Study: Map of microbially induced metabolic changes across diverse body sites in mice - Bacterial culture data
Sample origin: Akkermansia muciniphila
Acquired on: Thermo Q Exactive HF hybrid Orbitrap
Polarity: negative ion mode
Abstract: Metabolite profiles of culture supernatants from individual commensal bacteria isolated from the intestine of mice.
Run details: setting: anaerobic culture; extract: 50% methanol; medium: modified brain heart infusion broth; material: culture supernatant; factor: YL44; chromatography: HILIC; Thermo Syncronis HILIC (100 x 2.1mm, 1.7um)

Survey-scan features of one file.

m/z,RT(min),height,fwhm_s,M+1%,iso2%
94.907,6.65,4.6e4,2,-,-
185.844,6.65,3.2e4,2,-,-
138.906,6.65,2.6e4,17,-,-
102.937,6.65,2.4e4,10,-,-
186.917,6.65,2.1e4,4,-,-
164.909,6.65,1.8e4,16,-,-
319.081,6.65,1.7e4,4,-,-
220.852,6.65,1.2e4,3,-,-
125.873,6.66,7.9e4,8,-,-
209.833,6.66,5.4e4,7,-,-
197.858,6.66,2.8e4,7,-,-
297.100,6.66,2.1e4,2,-,-
159.844,6.66,1.6e4,9,-,-
178.858,6.66,1.3e4,8,-,-
199.856,6.66,1.2e4,6,-,-
110.899,6.67,7.4e4,9,-,-
398.693,6.67,6.0e4,8,-,-
414.667,6.67,3.1e4,5,-,-
120.928,6.67,1.6e4,14,-,-
552.549,6.67,1.6e4,5,-,-
394.007,6.67,1.4e4,9,-,-
492.719,6.67,1.3e4,4,-,-
396.004,6.67,1.2e4,2,-,-
160.854,6.67,1.2e4,2,-,-
160.803,6.68,8.9e4,8,-,-
346.726,6.68,8.2e4,10,-,-
170.854,6.68,7.7e4,8,-,-
388.710,6.68,7.2e4,10,-,-
418.661,6.68,6.0e4,7,-,-
112.897,6.68,5.2e4,10,-,-
156.877,6.68,4.6e4,10,-,-
356.709,6.68,4.0e4,8,-,-
574.565,6.68,3.9e4,8,-,-
536.575,6.68,3.2e4,10,-,-
448.666,6.68,2.9e4,10,-,-
362.700,6.68,2.9e4,7,-,-
348.723,6.68,2.8e4,8,-,-
355.161,6.68,2.8e4,5,-,-
391.137,6.68,2.3e4,5,-,-
184.831,6.68,2.2e4,7,-,-
290.765,6.68,2.1e4,8,-,-
634.521,6.68,2.1e4,9,-,-
437.719,6.68,1.8e4,3,-,-
205.886,6.68,1.7e4,2,-,-
548.555,6.68,1.5e4,3,-,-
439.985,6.68,1.4e4,14,-,-
652.492,6.68,1.3e4,9,-,-
524.595,6.68,1.3e4,8,-,-
228.812,6.69,1.1e5,8,-,-
458.649,6.69,1.0e5,8,-,-
444.672,6.69,9.9e4,10,-,-
462.643,6.69,7.6e4,8,-,-
360.703,6.69,7.0e4,7,-,-
520.601,6.69,6.5e4,10,-,-
476.620,6.69,5.3e4,8,-,-
274.791,6.69,4.7e4,8,-,-
474.622,6.69,4.4e4,9,-,-
594.534,6.69,3.9e4,8,-,-
478.617,6.69,3.8e4,8,-,-
456.652,6.69,3.5e4,9,-,-
420.658,6.69,3.3e4,8,-,-
562.586,6.69,3.1e4,10,-,-
522.598,6.69,3.0e4,8,-,-
406.681,6.69,3.0e4,8,-,-
440.678,6.69,3.0e4,10,-,-
240.792,6.69,2.6e4,8,-,-
596.531,6.69,2.5e4,8,-,-
119.946,6.69,2.5e4,15,-,-
180.859,6.69,2.3e4,5,-,-
553.905,6.69,2.1e4,9,-,-
650.495,6.69,1.9e4,8,-,-
439.716,6.69,1.7e4,5,-,-
374.680,6.69,1.6e4,6,-,-
538.572,6.69,1.5e4,8,-,-
174.860,6.69,1.5e4,3,-,-
499.672,6.69,1.4e4,5,-,-
177.912,6.69,1.4e4,8,-,-
608.510,6.69,1.4e4,5,-,-
432.638,6.69,1.3e4,7,-,-
199.751,6.69,1.3e4,4,-,-
610.507,6.69,1.3e4,5,-,-
551.908,6.69,1.2e4,4,-,-
316.721,6.69,1.2e4,3,-,-
530.584,6.69,1.2e4,8,-,-
318.718,6.69,1.2e4,5,-,-
288.767,6.70,1.1e5,9,-,-
214.835,6.70,7.9e4,10,-,-
298.750,6.70,7.7e4,8,-,-
382.719,6.70,6.7e4,10,-,-
82.972,6.70,4.5e4,8,-,-
242.789,6.70,3.3e4,7,-,-
532.581,6.70,3.3e4,7,-,-
138.859,6.70,2.7e4,8,-,-
230.809,6.70,2.6e4,7,-,-
472.625,6.70,2.0e4,7,-,-
211.873,6.70,2.0e4,7,-,-
244.786,6.70,1.7e4,8,-,-
336.713,6.70,1.7e4,6,-,-
478.147,6.70,1.7e4,3,-,-
618.547,6.70,1.5e4,7,-,-
